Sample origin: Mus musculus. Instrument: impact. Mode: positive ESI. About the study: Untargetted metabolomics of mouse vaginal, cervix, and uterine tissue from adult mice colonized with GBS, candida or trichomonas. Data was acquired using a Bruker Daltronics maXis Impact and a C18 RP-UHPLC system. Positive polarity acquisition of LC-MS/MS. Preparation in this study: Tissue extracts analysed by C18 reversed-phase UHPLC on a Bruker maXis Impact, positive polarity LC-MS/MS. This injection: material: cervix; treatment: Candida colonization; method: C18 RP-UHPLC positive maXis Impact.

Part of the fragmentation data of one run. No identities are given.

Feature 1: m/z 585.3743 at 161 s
above 25% of base peak: [102.0918, 202.1091, 585.3735]
5-25%: [123.1138, 284.1867, 302.1915, 385.2702, 402.2130, 467.3550, 558.0150]

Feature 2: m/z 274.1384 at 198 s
above 25% of base peak: [234.9523, 252.9626]
5-25%: [110.0723, 120.0801, 198.9305, 216.9418]
below 5%: [103.0552, 170.9634, 235.9489, 248.9430]

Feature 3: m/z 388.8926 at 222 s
above 25% of base peak: [205.1327]
5-25%: [178.1214, 202.1094, 290.9029, 292.9052, 310.9169, 329.8937, 336.9160, 368.8824, 370.8790]

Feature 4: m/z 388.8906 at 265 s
above 25% of base peak: [177.0903, 207.0981]
5-25%: [269.9225, 290.8966, 292.9022, 336.9136, 359.8785, 364.9080, 368.8864, 370.8840]

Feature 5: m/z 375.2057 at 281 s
above 25% of base peak: [375.2047]
5-25%: [135.0678, 308.9119, 330.9209, 354.8867, 373.1871]
below 5%: [276.8877, 330.8909, 356.8823, 358.8911]

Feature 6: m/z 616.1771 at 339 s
above 25% of base peak: [616.1776]
5-25%: [557.1641, 558.1674, 614.1813]
below 5%: [540.0085, 543.1478, 555.1667, 556.1685, 558.0184, 559.1722]

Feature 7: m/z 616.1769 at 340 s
above 25% of base peak: [557.1653, 616.1779]
5-25%: [558.1682, 614.1827]
below 5%: [498.1484, 540.0096, 543.1443, 555.1698, 556.1718, 559.1682]

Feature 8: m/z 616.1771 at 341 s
above 25% of base peak: [557.1641, 616.1776]
5-25%: [558.1667, 614.1827]
below 5%: [498.1512, 543.1495, 555.1669, 556.1718, 559.1703]

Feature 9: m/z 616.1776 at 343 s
above 25% of base peak: [557.1645, 616.1777]
5-25%: [558.1674, 614.1824]
below 5%: [498.1506, 543.1496, 555.1703, 556.1702, 559.1702]

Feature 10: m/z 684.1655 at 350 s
above 25% of base peak: [521.1377, 594.1699, 656.1719, 657.1729]
5-25%: [437.1938, 522.1462, 539.1555, 595.1715, 612.1776, 658.1739]

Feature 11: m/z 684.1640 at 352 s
above 25% of base peak: [521.1414, 594.1675, 656.1698, 657.1723]
5-25%: [522.1431, 539.1520, 579.1470, 595.1679, 612.1840, 680.4591]

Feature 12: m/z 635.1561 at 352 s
above 25% of base peak: [616.1762, 617.1827]
5-25%: [557.1663, 558.1729, 604.1372, 618.1787, 632.1713, 633.1755, 635.1528]
below 5%: [617.1299]

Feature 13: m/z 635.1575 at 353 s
above 25% of base peak: [616.1790, 617.1836]
5-25%: [557.1610, 558.1696, 614.1803, 618.1784, 619.1803, 632.1672, 633.1797, 635.1542]

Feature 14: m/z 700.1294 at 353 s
above 25% of base peak: [672.1348, 673.1338, 690.1455, 691.1473]
5-25%: [644.0101, 654.1218, 663.6321, 670.1285, 674.1451, 692.1465]

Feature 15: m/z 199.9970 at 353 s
above 25% of base peak: [158.9697, 174.9747, 176.9818, 194.9918]
5-25%: [140.9607, 175.9697, 199.9971]
below 5%: [159.9678, 192.9829]

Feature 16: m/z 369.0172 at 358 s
above 25% of base peak: [97.9692, 325.0781, 329.0643, 337.0736, 346.0764]
5-25%: [115.9786, 310.9170, 328.0613, 329.8861, 338.0761]

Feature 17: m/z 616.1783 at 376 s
above 25% of base peak: [557.1636, 616.1769]
5-25%: [558.1674, 614.1779]
below 5%: [393.9672, 540.0057, 555.1665, 558.0219, 572.1557, 573.1561]

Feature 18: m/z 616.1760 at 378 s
above 25% of base peak: [616.1774]
5-25%: [540.0045, 557.1649, 558.1701, 614.1799]
below 5%: [184.0757, 475.9940, 498.1567, 555.1656, 558.0139]

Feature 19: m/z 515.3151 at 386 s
above 25% of base peak: [104.1074, 459.2498]
5-25%: [86.0975, 146.9827, 313.2748, 460.2509, 478.3278, 515.3153]
below 5%: [184.0751, 314.2783]

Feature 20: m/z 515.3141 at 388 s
above 25% of base peak: [104.1070, 459.2489]
5-25%: [146.9819, 313.2752, 460.2531, 478.3308]
below 5%: [86.0964, 184.0741, 415.2246, 479.3295]

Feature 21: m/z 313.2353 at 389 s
above 25% of base peak: [313.2362]
5-25%: [104.1082, 105.0348, 112.9906, 124.9981, 184.0758, 216.9793, 228.9746]
below 5%: [139.0342, 210.9699]

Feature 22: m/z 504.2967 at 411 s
above 25% of base peak: [283.2639, 284.2670]
5-25%: [102.0919, 380.3146, 504.2967]
below 5%: [142.0852, 184.0743, 222.0388, 285.2747, 381.3184]

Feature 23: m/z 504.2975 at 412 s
above 25% of base peak: [283.2638]
5-25%: [102.0920, 284.2672, 380.3140, 504.2980]
below 5%: [222.0430, 285.2708, 341.3058, 461.2641, 473.1969]

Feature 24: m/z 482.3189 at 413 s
above 25% of base peak: [283.2643]
5-25%: [284.2679, 341.3050]
below 5%: [164.1287, 244.0851, 285.2727, 339.2903, 342.3098, 402.3581, 482.3144]

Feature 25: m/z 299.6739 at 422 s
above 25% of base peak: [104.1074, 184.0741, 216.9788]
5-25%: [124.9998, 131.0015, 149.0131, 154.9416, 172.9530, 198.9689, 228.9799]

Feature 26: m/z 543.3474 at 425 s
above 25% of base peak: [104.1078, 487.2797]
5-25%: [146.9826, 341.3062, 488.2811]
below 5%: [86.0957, 184.0751, 443.2534, 477.2228, 506.3601]

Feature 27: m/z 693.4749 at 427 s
above 25% of base peak: [693.4765]
5-25%: [184.0736]
below 5%: [104.1084, 185.0763, 511.3534, 524.3780, 550.4969]

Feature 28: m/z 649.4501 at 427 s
above 25% of base peak: [649.4501]
5-25%: [184.0744]
below 5%: [185.0765, 509.3850, 590.1505, 633.1818, 647.1969, 647.4191, 647.7047]

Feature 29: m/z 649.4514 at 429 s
above 25% of base peak: [649.4509]
5-25%: [104.1068, 184.0736, 647.1971]
below 5%: [341.3101, 509.3897, 633.1871, 647.7052]

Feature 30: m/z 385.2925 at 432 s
above 25% of base peak: [283.2636, 385.2927]
5-25%: [284.2670]
below 5%: [163.0181, 311.1867, 324.3282, 329.2044, 337.2050]

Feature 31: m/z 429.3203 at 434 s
above 25% of base peak: [429.3180]
5-25%: [85.0302, 369.2104, 387.2232, 426.3560]
below 5%: [405.2322]

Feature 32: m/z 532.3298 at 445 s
above 25% of base peak: [311.2944, 312.2979, 532.3286]
5-25%: [102.0908]
below 5%: [142.0817, 184.0741, 222.0430, 313.3005, 331.2195, 408.3376]

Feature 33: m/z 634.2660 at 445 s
above 25% of base peak: [311.2953, 510.2830, 634.2662]
5-25%: [184.0722, 204.0302, 312.2988, 368.3517, 511.2872]
below 5%: [142.9373, 369.3570]

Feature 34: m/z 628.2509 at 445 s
above 25% of base peak: [311.2953, 312.2974, 504.2669]
5-25%: [341.2377, 359.2472, 424.3060, 505.2674, 522.2724, 532.3281, 628.2488]

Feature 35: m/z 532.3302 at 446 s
above 25% of base peak: [311.2954, 532.3293]
5-25%: [102.0925, 312.2998]
below 5%: [408.3433]

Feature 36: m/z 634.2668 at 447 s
above 25% of base peak: [311.2953, 312.2993, 510.2858, 634.2654]
5-25%: [184.0746, 204.0297, 368.3527, 511.2870]
below 5%: [142.9372, 369.3578]

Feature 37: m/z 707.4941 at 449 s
above 25% of base peak: [184.0739, 707.4942]
5-25%: [185.0779, 311.2962, 504.2674]
below 5%: [86.0967, 124.9992, 522.2726, 628.2552, 646.2618]

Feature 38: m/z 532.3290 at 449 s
above 25% of base peak: [311.2956, 532.3284]
5-25%: [102.0917, 312.2991, 408.3469]
below 5%: [142.0848, 146.9723, 222.0411, 313.3015, 409.3471]

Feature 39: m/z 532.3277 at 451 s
above 25% of base peak: [311.2957, 532.3281]
5-25%: [102.0921, 312.2990, 408.3465]
below 5%: [142.0839, 222.0422, 311.2346, 313.3012, 409.3499]

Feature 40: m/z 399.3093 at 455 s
above 25% of base peak: [399.3096]
5-25%: [337.2057]
below 5%: [125.0000, 180.9587, 184.0715, 217.1044, 311.1892, 319.1934, 329.1997, 338.2069]

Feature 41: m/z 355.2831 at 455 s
above 25% of base peak: [355.2840]
5-25%: [184.0724, 317.1835, 335.1910]
below 5%: [338.3804]

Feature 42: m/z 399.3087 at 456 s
above 25% of base peak: [399.3090]
5-25%: [337.2064]
below 5%: [86.0969, 163.0180, 175.0166, 184.0721, 311.1920, 319.1953, 331.2202, 338.2065]

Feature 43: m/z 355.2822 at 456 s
above 25% of base peak: [355.2832]
5-25%: [184.0758, 265.2758, 285.1741, 303.1873, 304.1870, 317.1826, 335.1895]

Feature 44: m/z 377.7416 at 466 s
above 25% of base peak: [311.1915, 329.2000]
5-25%: [119.0866, 120.0899, 145.1021, 159.1165, 190.9625, 293.1776, 312.1969]
below 5%: [330.1996]

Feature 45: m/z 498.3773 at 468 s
above 25% of base peak: [264.2687, 362.2621, 362.7589, 371.2666, 371.7709, 380.2716, 441.2155]
5-25%: [198.9689, 216.9782, 380.7722]

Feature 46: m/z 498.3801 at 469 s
above 25% of base peak: [264.2691, 362.2599, 371.2645, 371.7668]
5-25%: [216.9796, 258.0434, 362.7610, 380.2739, 380.7704, 441.2137]

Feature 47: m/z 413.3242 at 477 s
above 25% of base peak: [413.3254]
5-25%: [264.2672, 311.2959, 371.2671]
below 5%: [198.9675, 216.9798, 312.3000, 345.2146, 362.2572, 371.7648]

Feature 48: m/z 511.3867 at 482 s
above 25% of base peak: [362.2611, 371.2649, 371.7682, 380.2698]
5-25%: [216.9784, 258.0432, 264.2687, 362.7630, 372.2687, 380.7711]

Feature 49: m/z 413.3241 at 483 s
above 25% of base peak: [413.3242]
5-25%: [311.2953]
below 5%: [184.0761, 216.9828, 264.2674, 312.2982, 337.2105, 362.2623, 369.2119, 371.2661]

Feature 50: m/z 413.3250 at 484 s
above 25% of base peak: [413.3239]
5-25%: [311.2945]
below 5%: [163.0148, 216.9821, 258.0424, 264.2673, 312.2944, 337.2060, 369.2131, 371.2668]

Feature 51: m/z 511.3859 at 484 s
above 25% of base peak: [264.2697, 362.2609, 371.2650, 371.7668, 380.2704]
5-25%: [198.9654, 258.0402, 362.7593, 372.2694, 380.7697]

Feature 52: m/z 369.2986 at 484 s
above 25% of base peak: [369.2985]
5-25%: [180.9575, 198.9672, 216.9775, 311.2961, 312.3020]
below 5%: [264.2695, 319.1926, 362.2602]

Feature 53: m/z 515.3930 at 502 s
above 25% of base peak: [515.3921]
below 5%: [264.2615, 362.2612, 363.1746, 371.2658, 371.7682, 380.2795, 478.3333, 513.2507, 513.3622]

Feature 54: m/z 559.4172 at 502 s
above 25% of base peak: [301.2117, 559.4180]
5-25%: [519.2635]
below 5%: [184.0732, 220.9344, 225.0646, 302.2134, 519.2036, 520.2632, 557.6906]

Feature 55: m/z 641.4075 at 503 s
above 25% of base peak: [255.2322, 283.2635, 311.2944, 641.4064]
5-25%: [256.2343, 284.2668, 312.2983, 639.3931]
below 5%: [285.2703, 301.2133]

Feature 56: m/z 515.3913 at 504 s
above 25% of base peak: [515.3914]
5-25%: [371.2695, 380.2688, 513.2781]
below 5%: [216.9819, 275.2598, 362.2601, 377.2400, 384.2770]

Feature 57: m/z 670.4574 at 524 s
above 25% of base peak: [670.4571]
5-25%: [311.2561]
below 5%: [283.2648, 311.2960, 667.4253]

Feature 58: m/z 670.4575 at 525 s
above 25% of base peak: [670.4554]
below 5%: [184.0730, 283.2663, 311.2616, 447.2918, 667.4325, 668.6155]

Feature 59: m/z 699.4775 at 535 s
above 25% of base peak: [184.0743, 311.2960, 699.4780]
5-25%: [312.2997, 337.2769, 339.2928, 696.6494, 697.6581]
below 5%: [313.2994, 664.4392]

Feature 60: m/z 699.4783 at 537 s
above 25% of base peak: [184.0745, 311.2949, 699.4780]
5-25%: [312.2982, 339.2857, 696.6521, 697.6540]
below 5%: [279.2698, 337.2750, 696.4641]
